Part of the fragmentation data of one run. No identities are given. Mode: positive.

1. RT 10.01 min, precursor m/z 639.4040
mzs <- c(158.9621, 214.1293, 215.0915, 216.0909, 226.9553, 243.1139, 287.1427, 324.9105, 352.9225, 386.3290, 391.9708, 437.8643, 497.1943, 547.7851, 554.2696, 555.8450, 594.8849, 639.4071)
intensities <- c(5, 4, 4, 4, 5, 6, 4, 5, 4, 5, 4, 4, 4, 4, 4, 4, 4, 100)

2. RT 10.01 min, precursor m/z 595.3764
mzs <- c(170.1524, 176.9407, 183.1009, 184.0743, 232.0961, 263.9883, 276.1214, 306.2137, 306.8967, 338.9531, 367.3274, 371.9986, 455.3687, 469.2310, 471.2484, 511.0915, 535.0688, 595.3792)
intensities <- c(33, 7, 7, 9, 8, 9, 6, 11, 7, 7, 11, 8, 7, 7, 7, 7, 8, 100)

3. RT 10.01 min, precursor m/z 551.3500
mzs <- c(128.9513, 170.1556, 199.0874, 288.0945, 327.1529, 339.0557, 350.9399, 396.8521, 446.8555, 447.3310, 460.0695, 467.9146, 471.8794, 511.6946, 513.0506, 513.8307, 548.4048, 551.3547)
intensities <- c(6, 6, 7, 9, 8, 9, 8, 8, 12, 10, 6, 8, 7, 7, 11, 7, 10, 100)

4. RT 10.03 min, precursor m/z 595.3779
mzs <- c(154.9702, 170.1533, 171.1566, 200.0940, 215.0905, 256.9063, 327.2285, 338.2573, 359.9752, 367.3353, 382.9061, 428.7585, 483.5544, 509.2610, 510.2627, 567.2961, 593.4102, 595.3783)
intensities <- c(5, 15, 8, 6, 7, 5, 5, 5, 6, 6, 5, 5, 6, 15, 5, 5, 6, 100)

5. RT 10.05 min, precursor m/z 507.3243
mzs <- c(126.0658, 155.0643, 200.1024, 251.0640, 319.0752, 323.2625, 344.9113, 353.8766, 376.0517, 426.8403, 435.2364, 443.1400, 449.5480, 452.9640, 478.9963, 485.9514, 505.2548, 507.3279)
intensities <- c(10, 9, 14, 10, 9, 8, 7, 7, 9, 13, 12, 7, 7, 10, 9, 8, 8, 100)

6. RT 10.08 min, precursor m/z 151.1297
mzs <- c(58.0465, 106.0668, 107.0733, 117.0661, 120.0814, 120.1286, 121.0836, 122.0932, 132.0004, 132.0822, 134.0960, 135.0748, 135.1047, 136.1073, 137.1111, 148.1120, 149.1277, 151.1309)
intensities <- c(1, 2, 6, 1, 14, 1, 2, 1, 3, 3, 43, 2, 100, 15, 1, 1, 1, 17)

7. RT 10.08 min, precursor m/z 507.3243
mzs <- c(110.0261, 142.0651, 215.0918, 231.1149, 245.1051, 247.1815, 287.1530, 323.2196, 325.9051, 394.8724, 421.2205, 463.1612, 465.7562, 476.8905, 482.9946, 504.3605, 505.3443, 507.3280)
intensities <- c(10, 9, 10, 9, 10, 10, 8, 8, 8, 8, 12, 8, 9, 9, 9, 9, 8, 100)

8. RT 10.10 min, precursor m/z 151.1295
mzs <- c(93.0698, 104.0107, 104.0472, 106.0677, 112.9555, 116.0498, 120.0816, 121.0824, 122.0947, 132.0022, 132.0777, 133.0860, 134.0969, 135.1042, 136.1074, 137.1103, 149.1203, 151.1302)
intensities <- c(2, 2, 2, 2, 2, 2, 17, 6, 4, 2, 2, 2, 45, 100, 18, 2, 2, 36)

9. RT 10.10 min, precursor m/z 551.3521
mzs <- c(127.0443, 156.0772, 183.1521, 199.0924, 215.0859, 243.1243, 271.1471, 287.1476, 305.1491, 309.8571, 349.8783, 425.2014, 465.2458, 467.2607, 485.8375, 519.3179, 525.4314, 551.3539)
intensities <- c(3, 3, 3, 7, 3, 3, 3, 5, 2, 3, 3, 4, 6, 2, 3, 4, 3, 100)

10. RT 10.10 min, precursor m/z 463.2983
mzs <- c(155.0619, 181.1992, 194.9337, 199.9815, 200.0969, 233.9312, 255.2217, 310.7335, 337.0944, 337.1692, 375.9515, 377.1934, 379.1767, 391.2030, 401.1458, 416.8463, 420.1931, 463.3035)
intensities <- c(7, 9, 7, 6, 6, 14, 9, 11, 7, 18, 8, 8, 8, 8, 6, 7, 14, 100)

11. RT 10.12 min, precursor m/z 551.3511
mzs <- c(140.0841, 155.0693, 156.0725, 171.0660, 200.0949, 215.0886, 244.1245, 262.1000, 288.9228, 304.9056, 425.2051, 443.8986, 465.2435, 478.1646, 479.2606, 506.8709, 515.6234, 551.3548)
intensities <- c(2, 1, 2, 2, 2, 4, 2, 2, 1, 2, 2, 2, 7, 2, 2, 2, 2, 100)

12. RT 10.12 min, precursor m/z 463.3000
mzs <- c(128.9536, 155.0073, 160.9935, 218.0790, 226.9073, 250.9505, 279.9577, 289.1495, 337.1592, 368.8424, 369.1865, 380.0141, 401.8913, 404.9093, 428.0376, 448.2955, 461.2983, 463.3017)
intensities <- c(8, 6, 7, 6, 8, 8, 6, 9, 8, 7, 8, 8, 7, 8, 7, 7, 8, 100)

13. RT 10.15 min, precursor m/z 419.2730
mzs <- c(121.1012, 134.9984, 184.0743, 230.9635, 232.8699, 241.1978, 281.8824, 283.2708, 293.1362, 294.8834, 304.8570, 306.8304, 306.9839, 332.9488, 333.1710, 360.9992, 388.0639, 419.2747)
intensities <- c(7, 7, 6, 7, 7, 7, 8, 8, 8, 9, 6, 7, 8, 12, 6, 7, 8, 100)

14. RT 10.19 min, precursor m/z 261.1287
mzs <- c(134.0451, 198.9106, 203.1375, 219.7635, 222.1924, 226.9763, 231.0271, 240.0772, 241.2721, 259.2862, 261.1320)
intensities <- c(8, 3, 5, 4, 6, 6, 5, 5, 6, 11, 100)

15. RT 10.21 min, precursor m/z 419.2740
mzs <- c(98.0302, 135.0030, 136.0851, 158.0700, 169.0049, 171.0601, 214.9134, 276.9020, 302.2044, 319.9609, 321.2224, 324.9248, 332.2119, 362.1951, 378.1115, 417.2403, 417.2891, 419.2758)
intensities <- c(6, 4, 4, 4, 4, 9, 4, 4, 4, 5, 4, 4, 4, 4, 5, 4, 5, 100)

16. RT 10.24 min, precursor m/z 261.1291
mzs <- c(122.0778, 162.0102, 179.9875, 183.1762, 193.9455, 203.1373, 205.1706, 217.1923, 222.1863, 242.8977, 243.9969, 244.9429, 259.0864, 259.2813, 261.1301)
intensities <- c(3, 5, 3, 6, 2, 3, 5, 4, 5, 3, 6, 5, 4, 11, 100)

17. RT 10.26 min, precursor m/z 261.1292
mzs <- c(111.1184, 129.9839, 137.0618, 151.9867, 167.0210, 167.0519, 192.9462, 198.9609, 203.1415, 204.1443, 212.9775, 221.0278, 239.9444, 258.0622, 259.2820, 261.1302)
intensities <- c(4, 4, 6, 5, 5, 4, 5, 5, 5, 5, 6, 3, 7, 3, 15, 100)

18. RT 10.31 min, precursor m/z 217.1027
mzs <- c(132.0662, 193.0031, 211.9942, 217.1041)
intensities <- c(10, 7, 5, 100)

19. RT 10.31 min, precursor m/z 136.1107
mzs <- c(106.0605, 108.0683, 120.0799, 120.1613, 121.0890, 122.0294, 122.0932, 134.1050, 136.1121)
intensities <- c(11, 9, 9, 6, 17, 7, 9, 7, 100)

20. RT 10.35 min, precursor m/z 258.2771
mzs <- c(97.9967, 100.9923, 147.9702, 149.0446, 157.9675, 173.1307, 173.1490, 173.9697, 199.0733, 207.8677, 229.2186, 233.1737, 236.1431, 237.9848, 241.9588, 243.9317, 256.2583, 258.2775)
intensities <- c(7, 11, 7, 9, 8, 7, 7, 8, 7, 8, 7, 10, 9, 7, 8, 8, 12, 100)

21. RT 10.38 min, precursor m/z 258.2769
mzs <- c(98.9982, 103.0770, 120.0740, 127.8868, 129.9862, 134.9429, 173.1516, 190.8702, 192.9131, 200.9225, 218.9469, 226.0208, 237.9602, 240.9166, 241.0619, 242.2964, 256.2623, 258.2803)
intensities <- c(16, 15, 13, 9, 15, 13, 12, 9, 9, 8, 11, 9, 9, 10, 9, 17, 11, 100)

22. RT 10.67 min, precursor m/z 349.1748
mzs <- c(120.0894, 135.0031, 146.9359, 179.1423, 206.9335, 218.0733, 220.9630, 269.2562, 270.0013, 287.2778, 317.0769, 323.2626, 328.9554, 329.2768, 333.2868, 346.3211, 347.2439, 349.1786)
intensities <- c(9, 11, 11, 8, 10, 13, 11, 11, 8, 10, 9, 10, 10, 8, 8, 16, 9, 100)

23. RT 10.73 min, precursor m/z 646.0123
mzs <- c(262.1000, 332.9379, 343.2205, 349.1749, 360.8971, 470.9244, 477.2511, 496.9770, 506.0558, 514.8960, 523.0161, 545.9700, 556.8215, 557.8787, 573.8899, 581.8173, 598.8233, 644.0063)
intensities <- c(12, 9, 11, 12, 10, 13, 9, 9, 14, 10, 9, 11, 9, 11, 13, 10, 12, 100)

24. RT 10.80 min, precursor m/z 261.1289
mzs <- c(97.9888, 184.9448, 199.8857, 203.1488, 203.1743, 208.0658, 258.9872, 259.2791, 261.1310)
intensities <- c(2, 4, 5, 5, 3, 6, 5, 17, 100)

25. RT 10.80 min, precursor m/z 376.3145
mzs <- c(104.1060, 161.1274, 172.1135, 175.0318, 227.2882, 232.8517, 240.9506, 250.0307, 253.1148, 256.9191, 267.2611, 297.2223, 332.1031, 347.2437, 357.2498, 358.0369, 366.7507, 376.3169)
intensities <- c(12, 6, 11, 8, 6, 8, 8, 8, 7, 8, 9, 7, 5, 10, 6, 11, 11, 100)

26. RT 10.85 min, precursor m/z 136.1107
mzs <- c(88.9125, 93.0718, 95.0211, 110.9697, 120.0792, 121.0882, 123.0628, 134.0931, 136.1130)
intensities <- c(14, 11, 12, 13, 15, 52, 6, 16, 100)

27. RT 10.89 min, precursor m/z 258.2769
mzs <- c(131.9998, 139.0097, 152.0850, 165.1642, 197.0092, 197.1126, 201.1793, 204.9313, 219.2061, 226.1555, 245.1206, 256.2719, 258.2773)
intensities <- c(6, 8, 9, 9, 7, 7, 6, 8, 8, 8, 9, 5, 100)

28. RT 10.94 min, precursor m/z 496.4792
mzs <- c(142.1577, 184.1715, 185.1724, 186.1812, 195.1839, 227.2123, 228.2176, 265.0535, 284.1460, 325.3237, 326.3240, 410.8947, 417.2285, 425.3452, 431.5202, 460.7745, 494.5717, 496.4850)
intensities <- c(9, 10, 9, 9, 8, 14, 7, 7, 9, 34, 16, 8, 9, 8, 9, 8, 7, 100)

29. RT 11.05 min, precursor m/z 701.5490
mzs <- c(124.9989, 135.0029, 167.0676, 184.0732, 185.0758, 232.0721, 233.1952, 263.2550, 288.9264, 312.9583, 315.1591, 327.2252, 335.4158, 364.9733, 473.0954, 522.7935, 644.0037, 701.5482)
intensities <- c(12, 9, 6, 100, 7, 6, 6, 7, 6, 7, 6, 6, 7, 7, 6, 6, 9, 12)

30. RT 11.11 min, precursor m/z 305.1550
mzs <- c(105.0688, 123.1167, 145.0978, 147.1159, 149.1224, 161.0643, 163.1523, 171.1124, 189.1256, 197.1322, 220.9038, 227.1833, 233.1586, 241.1949, 269.2311, 272.9624, 303.2317, 305.1572)
intensities <- c(16, 21, 18, 26, 16, 16, 18, 16, 18, 20, 16, 17, 17, 16, 16, 17, 37, 100)

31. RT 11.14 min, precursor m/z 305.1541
mzs <- c(107.0878, 130.8909, 141.0729, 147.1184, 151.1440, 161.1350, 173.0998, 175.1135, 175.1530, 184.9097, 191.1426, 200.9395, 217.1601, 265.2121, 274.1210, 285.2237, 303.2338, 305.1561)
intensities <- c(8, 8, 8, 15, 8, 11, 10, 10, 8, 10, 8, 10, 12, 8, 9, 13, 17, 100)

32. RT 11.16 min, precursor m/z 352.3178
mzs <- c(108.8581, 125.1313, 127.1116, 184.0741, 197.1322, 217.2012, 218.9794, 223.1636, 228.0691, 254.9770, 264.2602, 280.2310, 313.1026, 329.8874, 331.3034, 335.2931, 336.2999, 352.3160)
intensities <- c(12, 11, 12, 32, 11, 11, 16, 11, 11, 13, 11, 13, 13, 12, 19, 100, 17, 45)

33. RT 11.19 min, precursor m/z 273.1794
mzs <- c(95.0874, 137.1412, 154.0845, 158.9546, 174.1509, 176.9672, 212.2087, 213.2130, 229.8277, 230.2174, 230.9485, 231.2275, 232.2205, 233.1525, 248.2326, 249.2447, 271.3241, 273.1813)
intensities <- c(12, 10, 13, 11, 10, 11, 17, 11, 10, 57, 13, 10, 12, 11, 20, 13, 11, 100)

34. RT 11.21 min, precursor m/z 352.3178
mzs <- c(107.0808, 145.0994, 163.1482, 179.1342, 195.1409, 251.1921, 267.1620, 285.1744, 286.1768, 303.1837, 304.1844, 311.2036, 332.2188, 335.2943, 336.2978, 337.3026, 350.1825, 352.3191)
intensities <- c(11, 14, 16, 15, 14, 13, 22, 48, 12, 54, 22, 19, 15, 100, 28, 13, 11, 75)

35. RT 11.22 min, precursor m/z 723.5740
mzs <- c(267.1630, 268.1675, 285.1723, 303.1834, 321.1903, 374.3004, 375.3034, 376.3070, 495.3711, 496.3739, 497.4007, 513.3781, 514.0834, 514.3810, 531.3968, 542.4437, 653.3344, 720.3702)
intensities <- c(8, 3, 10, 10, 4, 100, 24, 8, 8, 3, 3, 8, 3, 4, 3, 3, 4, 4)

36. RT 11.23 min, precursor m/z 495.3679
mzs <- c(229.2122, 266.1964, 266.7036, 267.1646, 268.1638, 275.2061, 275.7081, 275.8040, 284.7096, 285.1718, 303.1839, 321.1945, 362.2870, 362.4375, 371.8076, 380.3067, 381.3195, 495.3692)
intensities <- c(17, 13, 13, 41, 16, 13, 13, 12, 13, 74, 100, 20, 13, 13, 34, 20, 13, 20)

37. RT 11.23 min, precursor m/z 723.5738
mzs <- c(185.0747, 267.1610, 285.1725, 286.1783, 287.1730, 303.1833, 304.1832, 321.1867, 374.3025, 375.3062, 432.2602, 436.2125, 495.3726, 496.3893, 513.3759, 527.1934, 549.4725, 721.4786)
intensities <- c(7, 7, 19, 9, 7, 17, 11, 7, 100, 21, 7, 7, 12, 8, 8, 7, 7, 10)

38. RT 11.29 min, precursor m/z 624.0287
mzs <- c(227.9939, 269.9361, 289.9386, 331.9542, 373.9600, 393.9707, 413.9809, 415.9717, 455.9894, 457.9816, 475.9908, 477.9916, 520.0164, 540.0038, 541.0013, 558.0139, 622.0302, 624.0311)
intensities <- c(3, 3, 4, 3, 3, 7, 3, 6, 8, 3, 5, 7, 3, 12, 3, 8, 100, 5)

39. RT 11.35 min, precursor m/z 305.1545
mzs <- c(95.0870, 122.0976, 123.1223, 164.0789, 193.0182, 200.9338, 224.9150, 227.1832, 243.1769, 252.8995, 256.9414, 266.8969, 269.8900, 286.9168, 305.1566)
intensities <- c(9, 9, 14, 14, 7, 9, 9, 9, 9, 7, 8, 7, 8, 9, 100)

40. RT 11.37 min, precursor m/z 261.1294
mzs <- c(63.0918, 108.0828, 142.9798, 150.0522, 181.9635, 186.1513, 204.0150, 216.0207, 220.9511, 221.1493, 242.8761, 259.0289, 259.2834, 261.1300)
intensities <- c(4, 6, 5, 5, 4, 8, 6, 5, 5, 4, 3, 3, 11, 100)

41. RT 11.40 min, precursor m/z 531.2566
mzs <- c(169.0983, 174.9768, 207.9742, 268.9235, 319.1050, 320.1074, 324.8213, 326.9338, 331.3533, 375.1712, 376.1718, 421.2181, 470.8257, 487.2954, 506.3206, 528.1955, 529.3945, 531.2604)
intensities <- c(8, 10, 7, 7, 11, 8, 8, 9, 10, 7, 7, 8, 7, 7, 8, 13, 10, 100)

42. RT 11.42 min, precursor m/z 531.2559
mzs <- c(212.9489, 263.0453, 270.9704, 319.1204, 343.7447, 372.8941, 375.1807, 428.2441, 431.2270, 432.2340, 437.0200, 465.3659, 468.7336, 487.2981, 488.3041, 489.2987, 491.5840, 531.2607)
intensities <- c(5, 8, 4, 11, 5, 5, 7, 6, 5, 6, 6, 5, 5, 16, 9, 6, 5, 100)

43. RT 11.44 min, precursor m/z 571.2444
mzs <- c(167.0110, 278.9299, 350.9029, 368.8885, 379.6885, 404.3131, 509.2782, 521.1656, 524.2005, 525.5593, 526.2386, 531.0853, 531.2582, 532.2614, 532.3519, 533.2646, 543.2565, 571.2422)
intensities <- c(9, 10, 8, 9, 9, 8, 18, 8, 9, 9, 8, 9, 100, 14, 8, 11, 20, 22)

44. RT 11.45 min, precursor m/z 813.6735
mzs <- c(135.0031, 149.0010, 151.1537, 158.9647, 184.0727, 185.0793, 191.1124, 252.2355, 270.9735, 374.9335, 418.8602, 531.2614, 532.2526, 632.6344, 729.1766, 730.2161, 775.9637, 813.6846)
intensities <- c(14, 16, 22, 13, 100, 13, 12, 12, 12, 14, 12, 12, 13, 12, 13, 12, 13, 32)

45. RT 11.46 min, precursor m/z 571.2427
mzs <- c(226.9435, 299.0405, 325.0831, 405.3143, 427.1409, 430.7435, 503.7532, 509.2923, 528.9869, 530.2327, 531.2606, 532.2631, 543.2514, 550.2827, 552.2432, 561.2723, 569.2863, 571.2436)
intensities <- c(12, 9, 10, 17, 10, 9, 9, 18, 10, 10, 100, 54, 10, 15, 11, 15, 13, 30)

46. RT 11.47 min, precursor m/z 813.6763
mzs <- c(98.9864, 146.9794, 151.1416, 184.0721, 185.0723, 205.1196, 276.9326, 278.9067, 309.1220, 325.1046, 349.0154, 380.3598, 531.2570, 628.5165, 695.6361, 787.9181, 810.5437, 813.6756)
intensities <- c(10, 8, 8, 100, 9, 9, 7, 8, 8, 9, 7, 7, 7, 7, 8, 8, 7, 25)

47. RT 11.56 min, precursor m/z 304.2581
mzs <- c(149.0786, 194.0824, 206.1239, 216.1435, 229.1131, 230.8727, 235.1776, 241.1051, 244.9242, 251.0135, 263.1237, 281.1335, 281.2246, 282.1397, 289.2509, 290.1380, 292.1386, 304.2582)
intensities <- c(18, 13, 12, 18, 23, 13, 17, 17, 11, 11, 32, 63, 26, 17, 11, 16, 11, 100)

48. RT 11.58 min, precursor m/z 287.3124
mzs <- c(148.9013, 148.9863, 167.1807, 188.9395, 207.0766, 215.1353, 224.9569, 227.8557, 268.2971, 271.2519, 284.6929, 285.1363, 285.1666, 285.2842, 287.3121)
intensities <- c(11, 12, 14, 13, 16, 11, 9, 9, 35, 9, 5, 7, 7, 11, 100)

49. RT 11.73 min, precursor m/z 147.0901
mzs <- c(106.0074, 107.0754, 109.0014, 120.0824, 121.0881, 122.0185, 123.9627, 124.0140, 132.0685, 133.9599, 134.0106, 134.0982, 135.1035, 137.1016, 137.1482, 145.0722, 147.0881)
intensities <- c(10, 11, 10, 16, 9, 21, 9, 11, 9, 10, 8, 38, 100, 10, 4, 9, 11)

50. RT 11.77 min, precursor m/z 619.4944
mzs <- c(164.9622, 206.9714, 274.9309, 304.2619, 331.0052, 331.9523, 351.9595, 373.9646, 393.9702, 413.9767, 415.9738, 455.9846, 475.9991, 477.9887, 496.0281, 540.0016, 558.0186, 619.4982)
intensities <- c(20, 25, 25, 21, 20, 42, 42, 22, 43, 51, 20, 28, 28, 48, 24, 100, 64, 33)

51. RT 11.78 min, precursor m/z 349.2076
mzs <- c(194.9086, 233.0857, 265.9030, 278.9896, 285.9469, 303.7323, 306.0676, 306.3218, 307.2072, 309.2180, 312.1454, 327.0811, 335.3063, 345.6769, 347.2179, 349.2090)
intensities <- c(25, 38, 34, 23, 37, 31, 31, 29, 30, 29, 30, 33, 16, 22, 29, 100)

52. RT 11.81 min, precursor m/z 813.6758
mzs <- c(104.1061, 125.0045, 173.0880, 184.0730, 185.0764, 200.1757, 262.1131, 288.9906, 498.9002, 632.6443, 634.6231, 638.2934, 645.8377, 677.8513, 681.7586, 770.4074, 811.6193, 811.6817)
intensities <- c(5, 7, 7, 100, 13, 6, 6, 6, 6, 6, 6, 8, 6, 6, 5, 7, 6, 17)

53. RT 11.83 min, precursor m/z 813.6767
mzs <- c(125.0006, 184.0733, 185.0774, 294.1391, 304.9093, 308.2966, 328.9591, 350.8843, 427.3218, 534.9495, 540.2979, 699.0415, 721.7496, 764.7503, 774.4177, 809.5500, 811.6603, 813.6823)
intensities <- c(6, 100, 12, 7, 5, 5, 5, 5, 6, 6, 6, 5, 6, 5, 6, 6, 10, 26)

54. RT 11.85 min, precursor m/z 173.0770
mzs <- c(90.9774, 103.0650, 107.9692, 128.0648, 130.9636, 135.1072, 146.0784, 171.1363, 173.0791)
intensities <- c(9, 9, 8, 10, 8, 8, 8, 10, 100)

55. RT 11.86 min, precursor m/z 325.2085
mzs <- c(145.0147, 156.9861, 173.0837, 186.2220, 198.1311, 215.0946, 234.9277, 256.2658, 268.2710, 277.0849, 281.1314, 284.7267, 285.2744, 286.3094, 307.2283, 323.1804, 323.2949, 325.2098)
intensities <- c(9, 8, 8, 8, 11, 9, 8, 11, 8, 9, 9, 8, 9, 33, 8, 9, 8, 100)

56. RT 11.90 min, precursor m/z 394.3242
mzs <- c(240.9012, 264.1856, 286.8831, 309.9970, 325.2011, 326.2176, 334.1664, 336.1776, 348.0081, 350.9697, 355.1655, 378.9904, 392.2072, 392.2742, 392.3136, 394.3289)
intensities <- c(9, 11, 13, 8, 8, 7, 15, 10, 13, 11, 7, 9, 8, 15, 8, 100)

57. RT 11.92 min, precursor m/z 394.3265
mzs <- c(98.0616, 134.9981, 185.1395, 224.0946, 238.1686, 239.1002, 265.1241, 278.9525, 286.1886, 317.8705, 324.8884, 333.2097, 354.2916, 354.9400, 360.1558, 361.1612, 392.3095, 394.3281)
intensities <- c(8, 8, 8, 8, 6, 8, 8, 9, 7, 8, 6, 7, 8, 8, 10, 7, 6, 100)

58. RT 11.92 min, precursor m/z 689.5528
mzs <- c(124.9967, 149.1318, 184.0718, 185.0770, 232.9849, 340.9046, 365.1363, 376.3145, 415.8829, 423.8350, 474.3244, 486.7537, 534.3822, 551.5450, 554.8545, 555.2531, 641.8165, 689.5574)
intensities <- c(10, 7, 100, 6, 9, 6, 6, 5, 5, 7, 6, 5, 8, 5, 7, 6, 6, 40)

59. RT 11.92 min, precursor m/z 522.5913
mzs <- c(112.9595, 126.9453, 132.9847, 135.0051, 173.0808, 244.9270, 270.3193, 372.8199, 400.7942, 437.9760, 445.2911, 456.9535, 477.8070, 507.0762, 509.7193, 519.4211, 520.2629, 522.5953)
intensities <- c(12, 9, 11, 8, 22, 9, 9, 8, 9, 10, 7, 8, 8, 8, 8, 8, 15, 100)

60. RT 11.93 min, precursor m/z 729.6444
mzs <- c(123.1133, 161.0160, 177.1125, 184.0719, 287.9556, 304.9329, 328.3125, 376.3175, 377.3176, 378.3267, 398.1649, 441.9045, 464.9051, 519.2442, 566.6932, 590.5425, 593.5886, 727.4319)
intensities <- c(8, 6, 7, 7, 7, 7, 6, 100, 55, 18, 7, 8, 6, 6, 8, 7, 6, 11)

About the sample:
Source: Streptococcus oralis
Mass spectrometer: maXis
Material: biofilm extract
Dataset: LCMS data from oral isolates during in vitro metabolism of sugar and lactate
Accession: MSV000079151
